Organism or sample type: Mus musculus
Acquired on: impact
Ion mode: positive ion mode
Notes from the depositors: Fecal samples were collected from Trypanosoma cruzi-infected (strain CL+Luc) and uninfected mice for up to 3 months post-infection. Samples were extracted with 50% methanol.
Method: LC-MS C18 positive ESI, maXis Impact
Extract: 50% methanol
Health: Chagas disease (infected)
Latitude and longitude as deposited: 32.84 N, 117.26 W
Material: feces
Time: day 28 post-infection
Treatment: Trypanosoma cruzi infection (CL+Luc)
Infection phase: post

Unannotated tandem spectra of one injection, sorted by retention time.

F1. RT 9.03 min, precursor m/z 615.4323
87.048:44 89.064:44 99.085:26 115.080:45 117.095:100 133.089:58 144.081:27 157.126:40 175.137:91 233.176:26 349.185:37 355.075:27 356.075:30 357.068:30 371.242:28 389.251:36 393.212:28 433.282:25 447.291:65 451.248:44 505.339:37 509.295:36 563.369:40 567.335:40 581.346:21 613.055:24 613.733:24

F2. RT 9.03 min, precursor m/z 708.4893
87.049:8 89.062:13 99.085:11 115.080:11 117.094:23 133.090:20 144.080:9 157.127:10 175.136:21 233.177:7 349.188:6 389.234:8 433.270:8 477.301:6 505.321:7 648.772:9 649.097:8 649.429:7 653.413:9 653.782:9 670.459:22 670.955:9 671.461:10 681.439:9 705.449:12 706.468:100 706.757:7 706.971:76

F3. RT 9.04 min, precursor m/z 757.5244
99.085:32 117.057:18 117.095:81 157.124:43 175.137:100 186.127:19 233.178:33 313.201:26 331.208:30 361.222:23 389.216:22 389.253:71 419.264:34 447.260:22 447.295:68 477.305:23 505.337:45 535.343:19 563.376:31 593.390:25 621.425:29 651.427:30 679.450:22 708.135:22 708.469:22 709.474:32 728.500:20 737.475:24

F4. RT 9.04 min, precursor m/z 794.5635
87.049:27 89.064:36 99.085:32 108.091:33 115.080:57 117.096:100 133.089:46 157.126:30 175.137:97 186.127:32 233.178:43 313.199:32 389.253:43 405.248:34 447.292:42 463.284:29 505.337:30 521.335:35 579.377:27 621.420:26 637.420:28 695.452:43 737.484:33 737.819:28 753.503:30 791.171:50 791.503:34 791.847:26

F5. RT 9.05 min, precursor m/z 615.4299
87.050:38 99.085:35 115.079:21 117.095:55 133.090:34 175.135:45 177.115:23 223.067:49 224.068:32 225.047:26 285.011:45 286.011:43 287.012:33 300.065:29 349.185:23 355.072:100 356.073:80 357.070:83 361.027:26 371.106:27 372.104:23 373.099:23 389.251:34 393.213:43 447.293:35 505.332:28 509.293:36 563.376:27

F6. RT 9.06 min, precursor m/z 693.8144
87.049:29 89.065:58 99.083:42 115.080:45 117.095:95 133.089:59 144.080:30 151.092:26 157.127:60 175.137:100 177.117:44 389.254:39 393.212:34 435.256:33 447.290:53 481.265:26 505.326:51 521.327:28 621.413:29 633.155:27 634.098:38 634.432:57 637.408:38 679.454:41 681.430:32 690.774:31 691.108:34 691.454:44

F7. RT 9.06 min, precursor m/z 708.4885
87.048:16 89.065:20 99.085:22 115.080:14 117.095:69 133.089:29 157.126:21 166.096:17 175.138:29 177.117:18 233.180:19 389.249:13 433.268:13 440.267:13 447.291:17 637.418:14 648.769:21 649.104:36 649.440:18 653.778:13 654.094:18 670.961:14 683.415:14 693.460:22 693.788:16 705.776:15 706.466:100 706.971:91

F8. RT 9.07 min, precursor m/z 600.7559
87.049:37 99.085:25 108.091:24 115.079:36 117.095:100 133.091:51 157.126:33 175.137:68 177.114:16 233.180:42 313.200:22 331.216:27 349.187:50 389.251:48 390.256:17 407.228:46 425.268:19 447.294:53 465.270:49 505.333:35 523.311:42 524.319:19 563.376:21 581.352:28

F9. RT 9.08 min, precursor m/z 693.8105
87.049:61 89.064:53 99.085:40 108.090:36 115.079:51 117.096:100 133.089:71 144.080:33 157.125:32 166.094:33 175.137:69 177.116:71 233.178:32 319.176:31 349.183:36 389.254:50 447.285:49 505.333:45 621.420:31 634.088:54 634.428:33 639.419:30 683.419:35 690.773:39 691.443:47

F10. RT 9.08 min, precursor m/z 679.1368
87.048:74 89.065:38 99.085:63 115.080:48 117.095:100 133.089:79 144.083:42 151.091:23 157.127:47 175.137:63 177.117:26 233.179:25 349.187:33 363.199:28 377.217:31 389.243:25 393.214:29 405.251:28 421.242:23 447.290:34 449.274:25 563.376:22 623.405:29 653.407:22 676.087:33 676.432:72 676.761:48 677.435:29

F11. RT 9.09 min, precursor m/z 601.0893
87.048:28 89.065:19 99.084:24 108.090:23 115.078:45 117.096:100 133.090:56 175.137:42 177.114:20 233.181:20 313.202:19 331.209:27 349.187:43 389.254:60 407.229:43 421.243:22 447.294:68 448.296:22 465.266:45 479.289:22 505.340:53 523.308:43 537.327:20 563.380:29 564.378:20 581.350:35 595.369:23 599.396:30

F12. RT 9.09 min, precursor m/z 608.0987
81.036:20 87.048:21 89.064:23 99.086:26 117.095:55 133.090:37 144.080:19 157.126:23 175.137:48 285.010:20 331.214:18 349.184:47 355.069:46 356.074:21 389.249:59 407.227:28 418.249:23 447.292:71 448.293:19 465.266:21 505.327:34 506.336:19 523.313:20 563.373:34 605.391:100 605.728:86 606.061:57 606.388:69
